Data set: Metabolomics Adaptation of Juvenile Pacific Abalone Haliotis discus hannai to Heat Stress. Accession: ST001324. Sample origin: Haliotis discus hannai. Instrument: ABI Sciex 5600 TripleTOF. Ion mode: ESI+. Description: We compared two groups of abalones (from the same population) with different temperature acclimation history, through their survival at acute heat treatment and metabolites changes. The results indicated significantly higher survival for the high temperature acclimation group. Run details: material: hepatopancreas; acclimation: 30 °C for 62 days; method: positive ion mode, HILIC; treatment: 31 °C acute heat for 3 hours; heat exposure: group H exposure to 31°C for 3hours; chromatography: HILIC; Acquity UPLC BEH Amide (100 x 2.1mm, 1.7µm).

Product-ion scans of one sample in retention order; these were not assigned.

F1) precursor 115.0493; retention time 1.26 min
-----
41.044(69)
42.036(139)
43.024(69)
44.017(139)
45.040(139)
46.071(69)
53.006(208)
55.027(60)
56.056(60)
57.038(60)
58.034(60)
60.051(69)
69.048(797)
70.035(347)
73.044(278)
74.064(139)
80.054(69)
81.048(139)
82.062(69)
84.031(69)
97.044(999)
98.030(139)
-----

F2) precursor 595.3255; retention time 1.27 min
-----
199.116(250)
239.143(250)
283.143(250)
357.202(250)
385.103(214)
387.249(214)
388.148(214)
465.257(250)
488.255(250)
494.148(250)
504.214(250)
522.138(250)
533.181(250)
535.217(250)
538.248(500)
539.250(500)
553.227(999)
565.124(250)
567.203(250)
567.344(500)
577.207(250)
578.240(500)
-----

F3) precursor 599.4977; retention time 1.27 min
-----
109.104(200)
131.114(200)
203.182(200)
221.128(200)
274.177(200)
282.134(200)
283.126(200)
301.145(200)
302.141(400)
313.277(599)
401.196(200)
416.187(400)
422.197(200)
425.182(200)
433.182(200)
446.161(400)
453.218(200)
553.241(400)
581.252(400)
595.184(400)
595.311(599)
599.491(999)
-----

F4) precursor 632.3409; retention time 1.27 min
-----
104.053(200)
191.065(200)
201.070(200)
217.137(400)
228.129(200)
233.151(200)
245.125(200)
254.128(200)
274.168(400)
282.136(200)
299.187(200)
301.138(200)
314.163(200)
371.184(200)
385.205(200)
412.254(400)
430.207(799)
515.286(599)
543.281(999)
599.405(400)
615.300(400)
632.340(400)
-----

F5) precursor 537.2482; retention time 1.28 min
-----
281.051(8)
282.049(7)
416.035(6)
509.250(13)
537.245(999)
-----

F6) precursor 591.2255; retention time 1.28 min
-----
509.256(23)
537.242(999)
-----

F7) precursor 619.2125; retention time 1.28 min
-----
187.110(28)
277.105(28)
347.128(28)
357.226(28)
382.026(28)
401.238(28)
441.200(28)
487.200(28)
497.198(56)
498.202(28)
510.204(28)
515.197(84)
531.038(28)
531.236(28)
535.243(28)
543.232(28)
547.228(56)
549.242(28)
550.257(56)
573.200(56)
591.214(405)
619.204(999)
-----

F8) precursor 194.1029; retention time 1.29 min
-----
42.038(47)
59.051(47)
60.048(47)
71.062(141)
72.051(47)
75.026(141)
82.061(47)
94.067(47)
95.054(47)
96.048(47)
106.040(47)
110.098(47)
121.051(47)
122.077(47)
124.053(999)
134.074(47)
136.078(47)
137.085(141)
149.051(188)
150.058(94)
151.101(94)
194.102(649)
-----

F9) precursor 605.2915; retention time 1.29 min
-----
104.054(106)
147.069(106)
156.056(106)
161.090(106)
201.122(106)
205.120(106)
217.106(106)
229.132(106)
230.120(106)
242.140(106)
245.097(317)
274.180(211)
314.119(211)
371.133(999)
389.140(423)
456.223(211)
501.233(211)
502.209(211)
511.202(211)
529.233(211)
546.203(211)
588.249(211)
-----

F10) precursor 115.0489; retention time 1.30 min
-----
41.046(34)
42.036(102)
43.010(34)
44.017(68)
45.035(68)
46.066(29)
53.006(34)
55.032(34)
56.058(34)
59.040(34)
68.039(34)
69.048(433)
70.031(170)
71.023(34)
73.043(102)
74.061(68)
84.036(34)
87.060(34)
89.044(34)
97.045(999)
98.051(136)
115.050(34)
-----

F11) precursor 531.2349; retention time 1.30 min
-----
69.038(14)
70.067(32)
83.051(16)
95.050(14)
96.092(14)
97.074(14)
105.004(16)
147.080(32)
157.106(16)
164.077(16)
171.163(16)
205.122(16)
242.206(16)
286.101(16)
327.221(16)
345.199(32)
415.224(32)
487.247(16)
513.237(16)
514.263(16)
529.579(16)
531.233(999)
-----

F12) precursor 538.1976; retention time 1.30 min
-----
281.047(543)
282.047(382)
283.043(618)
417.033(351)
510.252(999)
531.236(423)
-----

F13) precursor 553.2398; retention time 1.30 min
-----
147.076(15)
283.053(15)
510.246(25)
525.248(25)
535.240(25)
536.594(15)
538.249(999)
553.241(284)
-----

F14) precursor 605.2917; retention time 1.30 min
-----
86.099(68)
97.026(68)
104.057(68)
147.068(68)
230.150(68)
258.098(68)
274.156(68)
332.122(137)
361.197(68)
371.135(999)
389.143(274)
501.252(137)
502.234(274)
528.212(68)
529.227(205)
539.276(137)
546.249(137)
561.245(137)
563.225(205)
588.232(137)
595.174(137)
595.315(342)
-----

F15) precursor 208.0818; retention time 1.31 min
-----
41.039(333)
43.026(333)
45.038(666)
56.058(333)
57.038(666)
59.054(999)
67.046(333)
69.045(333)
70.069(666)
71.052(333)
75.050(666)
81.069(333)
90.060(333)
91.032(333)
92.020(333)
110.028(666)
117.072(666)
124.052(666)
131.089(999)
149.103(666)
160.127(666)
208.081(666)
-----

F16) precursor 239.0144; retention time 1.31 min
-----
42.037(49)
45.035(49)
68.053(49)
80.050(98)
81.047(49)
85.069(49)
87.050(49)
93.071(49)
96.047(564)
97.042(98)
100.077(49)
101.025(49)
105.049(49)
136.011(98)
140.017(146)
143.074(195)
178.022(999)
184.133(98)
188.001(98)
193.998(98)
194.106(146)
221.993(146)
-----

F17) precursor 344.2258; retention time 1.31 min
-----
45.036(306)
60.049(15)
69.072(30)
70.068(75)
74.064(15)
81.034(15)
86.101(15)
87.044(30)
89.060(999)
95.048(15)
98.984(317)
100.115(15)
105.073(30)
111.050(15)
113.063(30)
114.090(30)
133.088(406)
171.115(30)
177.114(60)
231.104(30)
243.174(60)
327.079(30)
-----

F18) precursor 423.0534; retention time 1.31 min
-----
72.081(333)
86.093(333)
87.054(333)
89.063(999)
105.075(666)
114.096(333)
115.077(333)
120.084(666)
131.084(333)
133.088(999)
136.075(333)
146.117(333)
147.080(333)
175.059(666)
177.086(333)
199.061(666)
249.155(666)
250.117(666)
277.047(666)
313.026(666)
335.038(666)
377.050(666)
-----

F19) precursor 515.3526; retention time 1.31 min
-----
95.084(333)
117.101(333)
121.101(333)
127.112(333)
136.075(333)
148.049(333)
149.075(333)
185.124(333)
187.101(333)
197.113(333)
200.083(333)
203.140(333)
221.995(333)
237.129(333)
241.092(333)
243.176(333)
247.022(333)
269.232(666)
286.180(999)
361.277(999)
399.257(666)
498.315(666)
-----

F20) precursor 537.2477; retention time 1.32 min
-----
281.052(6)
282.049(6)
509.247(11)
537.246(999)
-----

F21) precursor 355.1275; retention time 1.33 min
-----
69.074(77)
81.071(77)
87.047(77)
91.056(230)
95.046(77)
107.046(77)
118.066(230)
119.056(154)
125.093(77)
129.103(77)
130.071(307)
135.047(230)
137.063(230)
145.074(307)
146.064(154)
147.046(307)
155.066(154)
156.047(154)
164.092(230)
165.054(154)
173.071(999)
238.119(154)
-----

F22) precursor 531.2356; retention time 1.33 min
-----
86.103(17)
90.057(17)
105.008(17)
109.104(17)
129.058(17)
147.080(52)
149.060(17)
163.128(17)
191.068(17)
197.095(17)
198.148(17)
203.138(52)
204.032(17)
205.114(17)
210.158(17)
227.175(17)
264.131(17)
269.115(17)
297.239(17)
341.232(35)
513.225(35)
531.234(999)
-----

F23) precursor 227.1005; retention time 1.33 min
-----
41.043(14)
55.056(321)
69.070(19)
79.058(14)
83.086(121)
84.082(23)
96.087(23)
100.116(999)
106.071(19)
114.093(59)
117.059(53)
130.068(68)
132.080(14)
209.157(19)
-----

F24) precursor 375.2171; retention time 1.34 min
-----
72.082(333)
86.101(666)
90.059(666)
97.046(333)
109.082(333)
125.081(333)
128.077(333)
134.084(333)
135.057(333)
144.082(666)
145.101(333)
147.081(666)
151.091(333)
157.132(333)
159.077(333)
161.094(333)
167.073(333)
169.099(666)
197.166(666)
211.110(666)
333.109(666)
375.213(999)
-----

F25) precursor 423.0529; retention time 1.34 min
-----
86.101(500)
119.085(250)
136.080(749)
147.078(500)
174.054(500)
179.058(250)
187.095(250)
196.126(250)
197.103(250)
201.116(250)
203.114(250)
207.117(250)
215.106(250)
229.145(250)
232.135(250)
233.011(500)
275.013(999)
279.083(500)
315.011(500)
363.034(500)
377.033(500)
423.050(500)
-----

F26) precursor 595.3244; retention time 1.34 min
-----
93.075(35)
147.078(35)
235.120(35)
327.193(35)
365.174(35)
379.025(30)
411.168(30)
417.145(30)
418.308(30)
423.044(69)
478.275(69)
479.247(35)
507.197(35)
535.212(35)
538.239(69)
539.263(69)
553.245(69)
567.204(35)
577.255(35)
578.231(35)
593.414(35)
595.325(999)
-----

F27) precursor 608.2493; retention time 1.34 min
-----
147.075(186)
148.078(186)
187.114(371)
462.180(186)
476.181(186)
478.204(186)
511.183(186)
523.215(371)
524.228(186)
525.162(186)
534.240(371)
535.215(186)
536.249(371)
537.281(186)
548.229(371)
550.234(371)
551.220(557)
552.230(999)
553.202(186)
595.178(371)
595.325(928)
608.256(738)
-----

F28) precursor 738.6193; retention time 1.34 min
-----
147.073(500)
197.040(500)
302.117(500)
439.328(500)
465.373(500)
480.219(500)
493.340(500)
535.218(428)
537.239(500)
537.881(428)
540.223(428)
548.225(500)
549.480(500)
551.250(999)
552.217(999)
565.231(500)
608.131(500)
608.263(999)
608.377(500)
696.541(500)
720.362(500)
721.264(500)
-----

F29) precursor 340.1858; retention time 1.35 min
-----
67.054(400)
71.053(400)
86.100(400)
95.050(400)
96.084(400)
98.986(599)
104.069(400)
108.057(400)
114.095(400)
126.093(400)
128.074(400)
129.069(200)
130.085(200)
131.058(200)
135.121(200)
137.052(200)
193.126(400)
209.163(599)
213.157(400)
227.175(400)
295.203(400)
322.250(999)
-----

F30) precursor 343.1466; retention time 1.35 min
-----
72.082(500)
96.058(500)
105.034(500)
109.073(500)
110.073(999)
112.079(500)
114.093(999)
124.096(500)
126.059(500)
128.042(500)
134.077(999)
137.103(999)
146.064(500)
166.081(999)
170.096(500)
174.126(500)
181.146(500)
182.123(500)
209.161(999)
219.117(999)
227.146(999)
322.248(999)
-----

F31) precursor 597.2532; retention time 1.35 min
-----
109.107(58)
147.075(115)
201.120(58)
301.138(58)
313.275(58)
353.214(58)
356.241(58)
401.188(58)
433.264(115)
447.160(58)
481.190(58)
489.219(58)
532.189(115)
536.265(58)
537.249(58)
547.219(115)
548.242(58)
550.251(58)
552.244(115)
579.248(173)
580.267(115)
592.223(999)
-----

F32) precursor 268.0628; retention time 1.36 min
-----
56.054(105)
59.053(999)
89.041(105)
95.026(105)
111.054(105)
115.051(105)
117.078(210)
124.052(210)
126.027(105)
128.070(105)
130.069(210)
131.060(105)
136.065(210)
137.062(210)
138.047(105)
153.070(105)
157.049(105)
158.101(315)
159.106(210)
166.030(105)
223.984(210)
240.076(526)
-----

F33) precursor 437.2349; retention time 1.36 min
-----
86.097(999)
95.085(333)
136.083(666)
144.070(666)
161.102(333)
165.099(666)
166.092(333)
173.089(333)
180.101(333)
198.152(333)
199.073(999)
210.141(333)
223.135(333)
227.169(333)
228.004(333)
228.152(333)
230.129(333)
249.137(333)
253.123(333)
274.147(333)
313.220(666)
337.212(333)
-----

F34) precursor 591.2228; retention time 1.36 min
-----
177.093(5)
515.200(8)
531.230(19)
535.263(13)
547.222(20)
549.242(13)
551.253(10)
589.405(5)
591.224(999)
-----

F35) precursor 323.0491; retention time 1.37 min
-----
60.047(999)
67.053(333)
79.056(333)
90.056(333)
95.066(333)
97.103(666)
105.050(333)
109.082(333)
111.047(333)
121.071(333)
125.081(333)
129.028(333)
135.081(333)
141.010(666)
144.075(333)
151.079(333)
154.049(333)
161.101(333)
177.091(333)
178.162(333)
179.131(666)
181.059(333)
-----

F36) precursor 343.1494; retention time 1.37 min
-----
83.083(500)
86.098(500)
105.033(500)
110.062(500)
119.083(500)
124.091(999)
130.088(500)
131.063(500)
164.946(500)
170.091(999)
173.097(500)
192.077(500)
199.083(500)
206.046(500)
207.046(500)
209.134(500)
212.128(500)
219.127(999)
226.140(500)
227.175(999)
240.237(500)
325.157(999)
-----

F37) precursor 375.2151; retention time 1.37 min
-----
72.084(500)
86.097(500)
95.085(250)
106.999(250)
121.105(250)
130.066(250)
134.097(250)
135.044(250)
145.104(500)
149.103(500)
159.118(250)
163.099(250)
173.091(500)
187.141(250)
191.102(250)
198.160(250)
203.100(250)
213.120(250)
219.102(250)
229.094(250)
297.207(250)
375.218(999)
-----

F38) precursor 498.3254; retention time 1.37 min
-----
70.070(232)
89.061(116)
115.096(58)
133.077(58)
134.087(58)
143.088(58)
147.078(174)
149.022(58)
169.090(58)
171.110(58)
177.117(58)
183.145(290)
197.121(116)
211.143(764)
226.193(116)
240.139(174)
259.203(174)
283.173(116)
356.252(352)
427.288(116)
435.329(174)
453.335(999)
-----

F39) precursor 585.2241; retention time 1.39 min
-----
89.067(63)
133.091(63)
172.065(63)
174.060(63)
177.091(63)
275.104(63)
309.115(127)
311.132(63)
326.240(63)
344.158(63)
352.358(63)
362.164(63)
363.128(63)
371.219(127)
372.232(127)
503.242(127)
505.259(253)
531.233(551)
549.249(999)
552.243(127)
567.193(127)
585.226(253)
-----

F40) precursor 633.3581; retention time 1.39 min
-----
177.100(500)
201.128(500)
298.177(500)
332.158(500)
372.219(500)
387.207(500)
397.232(500)
399.228(500)
417.242(999)
427.219(999)
430.204(500)
445.200(500)
516.307(500)
529.126(500)
531.229(500)
532.221(500)
544.307(500)
549.239(999)
552.253(500)
567.253(500)
573.243(500)
585.284(500)
-----

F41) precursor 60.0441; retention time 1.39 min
-----
41.030(15)
42.037(147)
43.022(999)
44.019(37)
45.027(15)
-----

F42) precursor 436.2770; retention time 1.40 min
-----
85.029(500)
86.100(999)
99.043(500)
104.067(500)
121.102(500)
135.078(500)
143.115(999)
147.088(500)
154.070(500)
156.035(500)
157.044(500)
165.092(999)
169.061(500)
171.115(500)
174.054(500)
177.083(500)
183.101(999)
187.100(500)
191.116(500)
194.066(500)
241.070(999)
292.127(999)
-----

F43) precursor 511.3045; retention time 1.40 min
-----
67.058(856)
86.101(999)
117.107(999)
156.105(856)
157.042(999)
159.118(856)
177.104(999)
207.097(999)
231.104(999)
240.133(999)
268.106(856)
274.173(856)
281.157(856)
286.144(856)
290.065(856)
301.072(856)
305.231(856)
387.177(999)
435.331(999)
436.182(999)
453.325(999)
493.236(999)
-----

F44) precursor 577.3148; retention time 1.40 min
-----
147.073(333)
177.093(999)
221.120(333)
347.147(333)
363.104(333)
372.875(286)
375.199(286)
391.113(286)
397.299(286)
401.089(286)
415.321(286)
421.101(286)
422.211(333)
425.197(286)
432.191(286)
433.261(286)
434.162(286)
434.487(286)
435.199(286)
437.142(286)
495.223(333)
534.259(666)
-----

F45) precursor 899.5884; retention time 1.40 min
-----
75.044(285)
177.091(666)
276.159(285)
309.248(285)
313.275(999)
346.215(285)
354.133(285)
361.205(285)
383.219(285)
386.157(285)
394.229(285)
402.977(285)
423.975(285)
433.097(285)
443.216(285)
444.187(285)
460.857(285)
551.480(333)
581.255(333)
718.262(666)
839.390(333)
882.662(333)
-----

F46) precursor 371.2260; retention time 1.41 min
-----
57.072(169)
60.050(169)
70.069(423)
85.043(254)
101.063(338)
109.066(169)
111.043(254)
128.074(169)
129.058(338)
136.083(169)
140.072(85)
153.093(169)
157.046(169)
179.105(169)
205.198(254)
210.149(999)
216.063(169)
227.186(169)
228.157(169)
278.183(169)
336.217(169)
337.215(169)
-----

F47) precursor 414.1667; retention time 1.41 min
-----
60.047(500)
71.087(500)
83.053(500)
89.065(999)
101.062(999)
111.043(500)
117.072(500)
119.091(500)
129.058(500)
133.090(500)
147.071(500)
157.040(500)
177.087(500)
196.100(500)
208.028(500)
239.013(500)
263.072(500)
268.133(500)
270.077(500)
272.164(500)
379.167(500)
396.174(500)
-----

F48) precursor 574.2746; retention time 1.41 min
-----
73.048(428)
133.085(500)
174.052(500)
177.093(999)
246.141(500)
316.229(500)
317.089(500)
318.319(428)
341.146(428)
342.273(428)
348.124(428)
356.154(428)
362.175(500)
365.220(428)
368.120(428)
375.267(428)
376.319(428)
380.181(500)
381.961(428)
386.254(428)
398.188(999)
556.296(500)
-----

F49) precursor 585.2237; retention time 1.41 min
-----
117.106(41)
133.091(82)
134.089(82)
177.095(41)
197.081(41)
274.173(41)
275.100(82)
295.106(41)
299.090(41)
371.219(82)
372.235(82)
479.237(82)
490.223(82)
505.253(164)
513.212(82)
521.259(82)
525.171(82)
531.243(204)
549.236(999)
552.263(82)
567.261(82)
568.269(82)
-----

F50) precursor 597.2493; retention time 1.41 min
-----
109.107(45)
157.044(45)
159.044(45)
177.087(223)
245.093(89)
273.111(45)
299.125(45)
300.132(45)
302.146(45)
308.120(45)
327.091(45)
332.135(89)
372.181(45)
401.197(45)
403.161(45)
413.177(45)
531.249(89)
549.229(134)
551.220(89)
579.272(134)
580.240(134)
597.243(999)
-----

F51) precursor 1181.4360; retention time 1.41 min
-----
282.023(172)
290.113(172)
301.143(172)
341.263(172)
365.241(172)
423.839(172)
463.196(201)
466.489(172)
492.204(172)
497.089(172)
515.207(172)
515.539(172)
518.142(172)
521.208(172)
531.538(172)
535.244(172)
579.201(201)
587.220(201)
591.221(999)
596.660(201)
597.250(401)
597.367(401)
-----

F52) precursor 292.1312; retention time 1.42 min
-----
56.053(226)
57.069(45)
59.050(45)
61.014(181)
70.065(45)
74.066(45)
78.985(45)
84.044(674)
86.059(45)
87.043(45)
91.064(45)
95.059(45)
101.070(90)
104.059(181)
105.066(45)
106.069(45)
128.070(90)
144.069(999)
161.095(226)
214.163(90)
244.253(90)
256.108(90)
-----

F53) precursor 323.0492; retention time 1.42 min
-----
43.059(500)
45.036(500)
60.049(999)
67.057(500)
70.031(500)
81.076(500)
90.061(999)
91.058(500)
97.071(500)
109.073(500)
121.071(500)
128.075(500)
133.946(500)
137.053(500)
139.078(500)
144.077(500)
147.112(500)
151.081(500)
157.039(500)
168.070(500)
169.046(500)
214.161(999)
-----

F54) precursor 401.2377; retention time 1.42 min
-----
70.067(666)
72.089(333)
86.099(666)
87.043(333)
89.060(999)
98.983(666)
114.095(333)
117.106(666)
128.072(666)
137.111(333)
151.083(333)
162.133(333)
171.115(666)
173.128(333)
185.097(666)
187.114(999)
199.105(333)
201.126(666)
257.065(666)
269.152(333)
276.108(333)
327.071(333)
-----

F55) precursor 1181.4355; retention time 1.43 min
-----
71.103(66)
91.042(77)
93.057(66)
133.109(66)
145.052(66)
163.049(77)
213.171(66)
225.140(66)
249.140(66)
477.221(153)
521.163(77)
522.293(77)
535.234(77)
550.244(504)
550.435(77)
550.617(230)
589.204(153)
590.200(77)
591.218(999)
591.631(77)
592.237(77)
1181.446(153)
-----

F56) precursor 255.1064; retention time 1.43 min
-----
56.050(999)
57.062(666)
70.032(333)
72.044(333)
82.052(333)
91.054(333)
95.054(333)
109.104(333)
110.069(333)
111.056(333)
120.048(333)
123.096(666)
128.045(333)
137.071(333)
141.010(333)
143.068(666)
145.064(333)
146.066(333)
156.072(333)
157.044(666)
165.110(333)
213.999(999)
-----

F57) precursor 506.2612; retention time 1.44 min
-----
56.051(200)
104.056(400)
117.098(200)
120.088(200)
156.022(200)
176.066(200)
201.126(400)
217.137(200)
244.106(400)
247.096(200)
268.124(200)
272.108(999)
288.102(200)
290.116(599)
294.134(200)
300.066(200)
351.154(200)
375.196(400)
470.205(200)
476.328(400)
488.268(200)
489.318(200)
-----

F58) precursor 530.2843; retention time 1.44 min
-----
69.076(333)
70.068(285)
72.048(285)
89.071(285)
121.107(333)
133.090(666)
135.117(333)
175.101(333)
177.085(999)
178.087(333)
187.154(333)
203.052(333)
227.046(333)
241.085(333)
280.082(333)
313.275(333)
332.091(285)
338.103(285)
340.912(285)
354.059(333)
361.258(333)
512.334(333)
-----

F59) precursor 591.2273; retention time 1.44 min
-----
515.204(5)
531.233(42)
535.263(7)
547.232(15)
549.249(12)
591.221(999)
-----

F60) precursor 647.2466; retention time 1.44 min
-----
231.136(12)
515.184(12)
529.224(12)
531.236(37)
535.263(18)
547.222(34)
549.229(18)
590.961(12)
591.221(999)
605.248(12)
647.251(252)
-----

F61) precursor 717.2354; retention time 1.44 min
-----
89.065(79)
177.087(159)
276.096(79)
293.183(159)
402.185(79)
501.224(79)
512.168(79)
515.172(79)
529.198(79)
543.219(79)
555.183(79)
561.209(159)
583.219(79)
587.176(79)
589.193(79)
591.177(79)
605.230(79)
647.237(999)
647.341(79)
659.171(79)
699.162(79)
717.231(159)
-----

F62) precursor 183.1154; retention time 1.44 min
-----
43.058(49)
53.045(49)
55.022(49)
59.047(49)
60.057(57)
67.060(115)
69.015(49)
70.071(49)
71.050(57)
76.048(49)
80.980(115)
82.067(49)
92.065(57)
95.065(57)
96.063(57)
98.989(999)
113.099(57)
123.072(57)
128.040(57)
138.029(57)
139.033(115)
155.071(57)
-----

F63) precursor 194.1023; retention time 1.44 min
-----
43.019(48)
46.065(48)
69.043(48)
70.028(48)
72.047(143)
75.029(95)
83.049(48)
93.069(48)
96.061(143)
97.044(143)
98.989(48)
121.051(95)
122.066(48)
123.058(48)
124.052(999)
131.061(48)
137.085(95)
149.044(416)
151.069(95)
161.072(95)
179.083(95)
194.102(478)
-----
